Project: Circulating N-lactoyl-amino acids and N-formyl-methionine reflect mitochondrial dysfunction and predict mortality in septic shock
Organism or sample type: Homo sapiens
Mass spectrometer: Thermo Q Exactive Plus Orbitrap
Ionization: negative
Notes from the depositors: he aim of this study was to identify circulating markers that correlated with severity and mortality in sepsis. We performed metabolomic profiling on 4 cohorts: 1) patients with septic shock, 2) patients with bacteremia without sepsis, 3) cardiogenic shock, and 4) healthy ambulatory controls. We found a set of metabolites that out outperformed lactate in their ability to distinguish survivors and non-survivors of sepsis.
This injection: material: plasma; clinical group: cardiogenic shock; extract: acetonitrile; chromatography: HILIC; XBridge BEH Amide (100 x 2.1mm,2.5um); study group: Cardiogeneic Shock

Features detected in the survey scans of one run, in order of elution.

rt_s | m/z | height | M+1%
135 | 565.363 | 2.1e5 | 26
135 | 562.334 | 1.2e5 | -
135 | 585.331 | 1.0e5 | 36
135 | 305.008 | 7.7e4 | -
135 | 303.010 | 6.6e4 | -
135 | 504.309 | 6.4e4 | -
135 | 295.808 | 5.9e4 | -
135 | 600.331 | 3.4e4 | -
135 | 197.057 | 3.2e4 | -
135 | 423.139 | 3.1e4 | -
135 | 118.911 | 3.0e4 | -
135 | 554.311 | 3.0e4 | -
135 | 158.989 | 2.7e4 | -
135 | 98.976 | 2.5e4 | -
136 | 106.044 | 9.3e4 | -
136 | 91.056 | 7.3e4 | -
136 | 105.038 | 5.3e4 | -
136 | 506.324 | 5.1e4 | -
136 | 115.015 | 3.5e4 | -
136 | 220.887 | 2.9e4 | -
136 | 243.018 | 2.8e4 | -
136 | 425.137 | 2.6e4 | -
138 | 345.057 | 4.8e5 | 12
138 | 124.040 | 2.0e5 | -
138 | 319.005 | 1.5e5 | -
138 | 568.362 | 1.4e5 | 36
138 | 135.045 | 1.2e5 | -
138 | 321.003 | 1.2e5 | -
138 | 113.036 | 1.0e5 | -
138 | 379.027 | 4.5e4 | -
138 | 377.029 | 4.0e4 | -
139 | 561.331 | 3.7e5 | -
139 | 540.331 | 3.1e5 | 27
139 | 552.331 | 2.4e5 | 30
139 | 580.325 | 1.1e5 | 32
139 | 357.208 | 9.5e4 | -
139 | 170.979 | 9.4e4 | -
139 | 375.145 | 9.0e4 | 20
139 | 596.357 | 6.2e4 | 47
139 | 636.350 | 5.8e4 | -
139 | 656.274 | 3.6e4 | -
139 | 153.023 | 3.5e4 | -
139 | 566.384 | 3.3e4 | -
139 | 199.134 | 3.3e4 | -
139 | 313.079 | 3.2e4 | -
139 | 436.284 | 3.1e4 | -
139 | 167.046 | 2.6e4 | -
140 | 134.895 | 5.8e5 | -
140 | 480.309 | 5.0e5 | 25
140 | 235.120 | 4.7e5 | 11
140 | 195.089 | 3.2e5 | 10
140 | 524.278 | 3.2e5 | 33
140 | 267.124 | 2.6e5 | 14
140 | 223.084 | 1.8e5 | -
140 | 136.892 | 1.6e5 | -
140 | 377.161 | 1.5e5 | 20
140 | 265.131 | 1.0e5 | -
140 | 135.895 | 6.3e4 | -
140 | 181.073 | 6.3e4 | -
140 | 85.066 | 6.2e4 | -
140 | 343.213 | 5.1e4 | -
140 | 503.298 | 5.1e4 | -
140 | 389.161 | 4.6e4 | -
140 | 558.331 | 4.2e4 | -
140 | 535.315 | 4.0e4 | -
140 | 435.252 | 3.9e4 | -
140 | 122.072 | 3.6e4 | -
140 | 106.047 | 2.6e4 | -
141 | 556.326 | 5.2e5 | -
141 | 256.629 | 1.1e5 | 37
141 | 409.236 | 9.8e4 | -
141 | 526.294 | 9.2e4 | 38
141 | 167.083 | 8.2e4 | -
141 | 175.098 | 4.7e4 | -
141 | 576.331 | 4.5e4 | -
141 | 199.109 | 3.1e4 | -
142 | 478.295 | 4.2e5 | 26
142 | 301.108 | 2.4e5 | 12
142 | 477.282 | 2.3e5 | -
142 | 530.302 | 1.6e5 | 26
142 | 194.046 | 1.3e5 | -
142 | 228.161 | 9.5e4 | -
142 | 275.056 | 7.9e4 | -
142 | 239.079 | 7.1e4 | -
142 | 328.127 | 5.6e4 | -
142 | 176.817 | 3.6e4 | -
142 | 181.054 | 3.6e4 | -
142 | 183.027 | 3.3e4 | -
142 | 491.240 | 3.2e4 | -
142 | 277.053 | 2.5e4 | -
144 | 174.056 | 6.0e5 | 10
144 | 130.066 | 4.2e5 | -
144 | 204.067 | 3.6e5 | 13
144 | 502.294 | 6.3e4 | -
144 | 540.365 | 6.1e4 | -
144 | 178.815 | 5.0e4 | -
144 | 135.097 | 3.1e4 | -
144 | 150.056 | 2.6e4 | -
144 | 231.929 | 2.6e4 | -
145 | 512.269 | 3.1e5 | -
145 | 150.004 | 9.3e4 | -
145 | 301.016 | 2.9e4 | -
145 | 203.057 | 2.8e4 | -
146 | 328.162 | 1.5e5 | -
146 | 113.024 | 1.3e5 | -
146 | 526.315 | 9.7e4 | 28
147 | 578.247 | 7.5e4 | -
147 | 146.966 | 7.4e4 | -
147 | 166.051 | 3.2e4 | -
147 | 163.897 | 3.0e4 | -
147 | 277.156 | 3.0e4 | -
147 | 165.894 | 2.9e4 | -
149 | 513.272 | 9.6e4 | -
149 | 306.994 | 9.6e4 | -
149 | 534.251 | 5.6e4 | 27
149 | 114.936 | 5.4e4 | -
149 | 498.262 | 4.0e4 | -
150 | 308.992 | 8.6e4 | -
150 | 199.062 | 2.6e4 | -
151 | 452.279 | 5.0e5 | 22
151 | 169.123 | 5.1e4 | -
151 | 474.262 | 3.5e4 | -
151 | 258.965 | 3.1e4 | -
151 | 365.029 | 3.0e4 | -
151 | 256.967 | 2.6e4 | -
151 | 73.017 | 2.6e4 | -
153 | 263.044 | 2.6e5 | 9
153 | 227.068 | 2.0e5 | -
153 | 145.051 | 1.9e5 | -
153 | 175.985 | 1.9e5 | -
153 | 236.093 | 9.3e4 | -
153 | 287.089 | 5.8e4 | -
153 | 309.103 | 4.1e4 | -
153 | 163.018 | 3.3e4 | -
153 | 128.072 | 2.7e4 | -
153 | 469.227 | 2.7e4 | -
154 | 119.017 | 5.8e5 | 5
154 | 181.018 | 3.7e5 | -
154 | 124.052 | 2.9e5 | -
154 | 76.970 | 2.6e5 | -
154 | 99.007 | 2.2e5 | -
154 | 176.984 | 1.8e5 | -
154 | 144.057 | 1.1e5 | -
154 | 204.971 | 1.1e5 | -
154 | 152.047 | 1.0e5 | -
154 | 134.973 | 9.9e4 | -
154 | 147.030 | 9.2e4 | -
154 | 103.015 | 8.1e4 | -
154 | 199.098 | 6.2e4 | -
154 | 389.092 | 5.3e4 | -
154 | 182.989 | 5.0e4 | -
154 | 186.077 | 4.2e4 | -
154 | 136.991 | 4.1e4 | -
154 | 156.955 | 3.7e4 | -
154 | 223.020 | 3.6e4 | -
154 | 450.262 | 3.5e4 | -
154 | 195.066 | 3.2e4 | -
154 | 187.055 | 3.2e4 | -
154 | 200.986 | 2.9e4 | -
154 | 166.994 | 2.9e4 | -
154 | 162.960 | 2.6e4 | -
154 | 283.192 | 2.5e4 | -
155 | 281.108 | 4.6e5 | -
155 | 218.031 | 4.5e5 | -
155 | 154.947 | 1.9e5 | -
155 | 196.994 | 1.9e5 | -
155 | 229.073 | 1.8e5 | 15
155 | 289.617 | 1.4e5 | 30
155 | 181.010 | 1.3e5 | -
155 | 173.958 | 1.2e5 | -
155 | 117.929 | 1.2e5 | -
155 | 206.082 | 1.2e5 | 25
155 | 295.112 | 1.1e5 | 40
155 | 95.980 | 9.1e4 | -
155 | 192.067 | 9.0e4 | -
155 | 246.981 | 7.5e4 | -
155 | 174.955 | 7.4e4 | -
155 | 232.979 | 7.0e4 | -
155 | 254.961 | 6.8e4 | -
155 | 106.059 | 6.0e4 | -
155 | 253.615 | 5.5e4 | -
155 | 198.966 | 5.2e4 | -
155 | 199.007 | 4.8e4 | -
155 | 156.001 | 4.7e4 | -
155 | 97.030 | 4.7e4 | -
155 | 263.115 | 4.6e4 | -
155 | 159.066 | 4.5e4 | -
155 | 169.087 | 4.2e4 | -
155 | 220.945 | 3.9e4 | -
155 | 232.925 | 3.7e4 | -
155 | 297.171 | 3.5e4 | -
155 | 427.048 | 3.5e4 | -
155 | 144.067 | 3.4e4 | -
155 | 227.093 | 3.4e4 | -
155 | 471.242 | 3.4e4 | -
155 | 230.103 | 3.4e4 | -
155 | 482.151 | 3.4e4 | -
155 | 120.017 | 3.3e4 | -
155 | 159.010 | 3.1e4 | -
155 | 99.926 | 3.0e4 | -
155 | 204.913 | 2.9e4 | -
155 | 331.079 | 2.9e4 | -
155 | 172.098 | 2.8e4 | -
155 | 107.025 | 2.7e4 | -
155 | 286.974 | 2.6e4 | -
155 | 148.991 | 2.4e4 | -
156 | 232.029 | 4.8e5 | 9
156 | 209.046 | 4.2e5 | 12
156 | 127.999 | 4.0e5 | 4
156 | 514.285 | 2.4e5 | 28
156 | 214.145 | 1.4e5 | -
156 | 179.038 | 1.0e5 | -
156 | 112.004 | 7.9e4 | -
156 | 100.988 | 7.9e4 | -
156 | 189.113 | 6.8e4 | -
156 | 315.136 | 6.7e4 | -
156 | 96.978 | 6.3e4 | -
156 | 170.082 | 6.2e4 | -
156 | 157.050 | 6.2e4 | -
156 | 224.062 | 5.8e4 | -
156 | 143.035 | 5.6e4 | -
156 | 223.098 | 5.6e4 | -
156 | 265.144 | 5.4e4 | -
156 | 158.950 | 5.4e4 | -
156 | 115.945 | 5.1e4 | -
156 | 600.228 | 4.8e4 | -
156 | 446.291 | 4.5e4 | -
156 | 285.207 | 4.5e4 | -
156 | 188.939 | 4.4e4 | -
156 | 195.115 | 4.4e4 | -
156 | 142.996 | 4.3e4 | -
156 | 187.098 | 4.3e4 | -
156 | 164.978 | 4.1e4 | -
156 | 185.082 | 4.0e4 | -
156 | 225.070 | 3.9e4 | -
156 | 270.943 | 3.7e4 | -
156 | 329.092 | 3.6e4 | -
156 | 161.082 | 3.4e4 | -
156 | 311.169 | 3.3e4 | -
156 | 201.113 | 3.2e4 | -
156 | 152.035 | 3.0e4 | -
156 | 325.185 | 2.9e4 | -
156 | 141.056 | 2.6e4 | -
156 | 185.046 | 2.6e4 | -
158 | 197.068 | 5.3e5 | 7
158 | 149.028 | 4.9e5 | 10
158 | 553.248 | 2.9e5 | 31
158 | 84.009 | 1.5e5 | -
158 | 349.168 | 1.0e5 | 39
158 | 202.109 | 9.0e4 | -
158 | 173.082 | 8.2e4 | -
158 | 98.967 | 7.8e4 | -
158 | 161.056 | 7.6e4 | -
158 | 251.097 | 6.3e4 | -
158 | 281.052 | 5.1e4 | -
158 | 180.034 | 4.5e4 | -
158 | 210.932 | 3.8e4 | -
158 | 245.093 | 3.4e4 | -
158 | 502.116 | 3.2e4 | -
158 | 175.025 | 3.2e4 | -
158 | 499.292 | 2.7e4 | -
158 | 86.008 | 2.5e4 | -
159 | 113.024 | 5.3e5 | -
159 | 131.035 | 3.2e5 | -
159 | 149.046 | 1.3e5 | -
159 | 251.115 | 1.2e5 | -
159 | 245.068 | 8.3e4 | -
159 | 154.062 | 7.1e4 | -
159 | 282.111 | 6.5e4 | -
159 | 116.063 | 4.2e4 | -
159 | 105.019 | 4.2e4 | -
159 | 165.019 | 3.7e4 | -
159 | 158.046 | 3.5e4 | -
159 | 216.034 | 3.4e4 | -
159 | 164.002 | 3.4e4 | -
159 | 338.038 | 3.2e4 | -
159 | 371.105 | 3.2e4 | -
159 | 226.062 | 3.2e4 | -
159 | 368.135 | 2.9e4 | -
159 | 350.008 | 2.6e4 | -
160 | 219.037 | 4.1e5 | -
160 | 118.041 | 2.9e5 | -
160 | 570.341 | 1.9e5 | -
160 | 96.970 | 1.8e5 | -
160 | 136.052 | 1.6e5 | -
160 | 197.032 | 1.6e5 | -
160 | 92.023 | 1.3e5 | -
160 | 221.035 | 1.2e5 | -
160 | 179.094 | 1.0e5 | -
160 | 190.994 | 9.7e4 | -
160 | 89.043 | 7.1e4 | -
160 | 194.004 | 6.5e4 | -
160 | 148.983 | 5.7e4 | -
160 | 171.066 | 5.4e4 | -
160 | 99.045 | 4.7e4 | -
160 | 210.044 | 4.7e4 | -
160 | 537.251 | 4.5e4 | -
160 | 118.927 | 3.6e4 | -
160 | 425.231 | 3.5e4 | -
160 | 234.048 | 3.4e4 | -
160 | 170.997 | 3.0e4 | -
160 | 165.086 | 2.9e4 | -
160 | 123.045 | 2.9e4 | -
160 | 204.979 | 2.6e4 | -
160 | 173.046 | 2.5e4 | -
161 | 137.083 | 5.7e5 | 9
161 | 201.055 | 4.1e5 | 8
161 | 117.050 | 7.4e4 | -
161 | 144.111 | 6.5e4 | -
161 | 265.057 | 5.4e4 | -
161 | 167.035 | 3.7e4 | -
161 | 268.067 | 3.6e4 | -
161 | 271.077 | 3.3e4 | -
161 | 214.955 | 2.5e4 | -
163 | 423.094 | 2.0e5 | -
163 | 177.041 | 1.8e5 | -
163 | 183.061 | 7.1e4 | -
163 | 122.038 | 5.4e4 | -
163 | 92.975 | 2.7e4 | -
164 | 117.051 | 1.6e5 | -
164 | 225.100 | 1.0e5 | -
164 | 108.057 | 1.0e5 | -
164 | 117.061 | 7.2e4 | -
164 | 166.027 | 6.9e4 | -
164 | 269.151 | 6.1e4 | -
164 | 140.047 | 4.7e4 | -
164 | 138.067 | 4.4e4 | -
164 | 215.990 | 4.0e4 | -
164 | 237.062 | 4.0e4 | -
164 | 243.105 | 2.7e4 | -
165 | 117.051 | 2.0e5 | -
165 | 86.983 | 8.8e4 | -
165 | 166.076 | 8.2e4 | -
165 | 89.991 | 6.2e4 | -
165 | 339.002 | 6.0e4 | -
165 | 165.071 | 3.7e4 | -
165 | 180.926 | 2.7e4 | -
166 | 227.087 | 1.6e5 | -
166 | 337.004 | 5.7e4 | -
166 | 424.097 | 3.5e4 | -
168 | 200.017 | 5.0e5 | -
168 | 257.078 | 4.8e5 | 11
168 | 197.007 | 3.5e5 | 10
168 | 320.074 | 2.6e5 | 10
168 | 172.022 | 1.7e5 | -
168 | 117.097 | 1.3e5 | -
168 | 167.066 | 1.1e5 | -
168 | 425.090 | 8.3e4 | -
168 | 203.042 | 8.2e4 | -
168 | 218.989 | 7.8e4 | -
168 | 144.967 | 7.7e4 | -
168 | 571.345 | 6.2e4 | -
168 | 450.112 | 5.8e4 | -
168 | 317.100 | 5.1e4 | -
168 | 221.067 | 4.5e4 | -
168 | 349.242 | 3.9e4 | -
168 | 171.986 | 3.6e4 | -
168 | 117.038 | 3.6e4 | -
168 | 225.009 | 3.5e4 | -
168 | 310.015 | 3.5e4 | -
168 | 131.017 | 3.2e4 | -
168 | 119.068 | 3.1e4 | -
168 | 598.336 | 2.8e4 | -
168 | 348.104 | 2.5e4 | -
168 | 237.973 | 2.5e4 | -
169 | 125.036 | 1.7e5 | -
169 | 203.027 | 1.6e5 | -
169 | 130.011 | 1.1e5 | -
169 | 227.054 | 1.0e5 | -
169 | 228.028 | 6.1e4 | -
169 | 222.937 | 4.2e4 | -
169 | 212.981 | 3.9e4 | -
169 | 155.007 | 3.2e4 | -
169 | 245.231 | 2.9e4 | -
169 | 129.031 | 2.9e4 | -
169 | 205.039 | 2.6e4 | -
169 | 174.996 | 2.5e4 | -
170 | 169.012 | 2.7e5 | -
170 | 125.024 | 8.3e4 | -
170 | 165.092 | 4.9e4 | -
170 | 101.981 | 4.1e4 | -
170 | 199.038 | 3.0e4 | -
170 | 175.014 | 2.9e4 | -
171 | 71.050 | 9.1e4 | -
171 | 436.136 | 8.7e4 | -
171 | 277.094 | 8.5e4 | -
171 | 281.124 | 2.8e4 | -
173 | 230.064 | 6.3e4 | -
173 | 155.071 | 4.7e4 | -
173 | 291.059 | 4.1e4 | -
173 | 90.028 | 2.8e4 | -
174 | 127.001 | 2.1e5 | -
174 | 263.029 | 1.6e5 | 13
174 | 86.970 | 1.2e5 | -
174 | 221.999 | 9.9e4 | -
174 | 178.045 | 6.3e4 | -
174 | 288.049 | 6.2e4 | -
174 | 147.978 | 5.0e4 | -
174 | 151.997 | 4.4e4 | -
174 | 117.070 | 3.5e4 | -
